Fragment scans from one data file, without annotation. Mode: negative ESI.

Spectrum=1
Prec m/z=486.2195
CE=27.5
m/z | Intensität
61.9883 | 100

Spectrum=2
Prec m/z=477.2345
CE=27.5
m/z | Intensität
59.0138 | 100

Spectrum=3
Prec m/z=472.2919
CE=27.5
m/z | Intensität
61.9883 | 100

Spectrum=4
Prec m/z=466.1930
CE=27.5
m/z | Intensität
61.9883 | 100

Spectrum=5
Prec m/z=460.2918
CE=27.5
m/z | Intensität
61.9883 | 100
171.1391 | 8
325.3097 | 3

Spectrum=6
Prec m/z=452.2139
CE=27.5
m/z | Intensität
61.9883 | 100

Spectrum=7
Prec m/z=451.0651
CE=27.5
m/z | Intensität
96.9603 | 100
135.0455 | 15
179.0352 | 16
191.0564 | 32
353.0881 | 25
354.0922 | 3

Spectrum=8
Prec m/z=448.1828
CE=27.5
m/z | Intensität
59.0138 | 3
61.9883 | 100
78.9592 | 6
93.0348 | 4
111.0454 | 2
173.0459 | 2
191.0565 | 2
301.0322 | 4
302.0385 | 3

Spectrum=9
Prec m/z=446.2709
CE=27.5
m/z | Intensität
59.0139 | 11
61.9883 | 5
111.0455 | 2
151.0040 | 2
193.0666 | 7
221.0609 | 9
221.0821 | 9
222.0688 | 88
223.0723 | 7
224.0482 | 38
225.0076 | 3
225.0514 | 4
237.0922 | 8
243.0299 | 3
254.0587 | 19
255.0298 | 6
271.0251 | 12
277.1114 | 4
300.0279 | 21
301.0357 | 17
378.2059 | 2
431.2467 | 26
432.2505 | 5
446.2696 | 100

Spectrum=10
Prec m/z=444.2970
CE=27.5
m/z | Intensität
61.9883 | 100

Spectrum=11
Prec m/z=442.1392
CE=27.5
m/z | Intensität
61.9883 | 100

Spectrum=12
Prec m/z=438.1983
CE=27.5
m/z | Intensität
61.9883 | 100

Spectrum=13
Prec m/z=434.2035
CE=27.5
m/z | Intensität
59.0138 | 4
61.9883 | 100

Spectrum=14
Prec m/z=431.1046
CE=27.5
m/z | Intensität
60.9931 | 13
88.9882 | 100

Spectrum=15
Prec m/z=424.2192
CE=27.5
m/z | Intensität
61.9883 | 100

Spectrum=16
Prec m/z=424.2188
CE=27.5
m/z | Intensität
61.9883 | 100

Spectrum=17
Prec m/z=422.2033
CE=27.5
m/z | Intensität
61.9884 | 100

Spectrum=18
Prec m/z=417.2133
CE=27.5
m/z | Intensität
59.0138 | 100

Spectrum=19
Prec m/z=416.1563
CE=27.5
m/z | Intensität
61.9883 | 100

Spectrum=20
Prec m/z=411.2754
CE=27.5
m/z | Intensität
59.0138 | 100

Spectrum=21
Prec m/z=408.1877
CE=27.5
m/z | Intensität
61.9883 | 100
75.0088 | 7
197.1549 | 2

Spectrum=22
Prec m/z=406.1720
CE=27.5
m/z | Intensität
61.9883 | 100

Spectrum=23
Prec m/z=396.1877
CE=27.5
m/z | Intensität
61.9883 | 100

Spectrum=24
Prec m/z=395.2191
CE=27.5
m/z | Intensität
59.0138 | 2
61.9883 | 100

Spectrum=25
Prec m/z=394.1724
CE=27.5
m/z | Intensität
61.9883 | 100

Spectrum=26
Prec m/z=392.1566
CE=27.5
m/z | Intensität
59.0138 | 4
61.9883 | 100

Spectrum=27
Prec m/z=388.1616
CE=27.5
m/z | Intensität
59.0138 | 3
61.9883 | 100

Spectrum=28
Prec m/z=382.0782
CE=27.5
m/z | Intensität
61.9883 | 100
119.0504 | 2
163.0403 | 3
319.0824 | 4

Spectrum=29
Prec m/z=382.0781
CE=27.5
m/z | Intensität
61.9883 | 100

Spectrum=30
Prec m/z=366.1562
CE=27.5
m/z | Intensität
61.9883 | 100
171.1393 | 4

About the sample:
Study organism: Houttuynia cordata
Mass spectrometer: Q Exactive
Data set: Reference metabolome of Houttuynia cordata, several tissues, redundant spectra removed
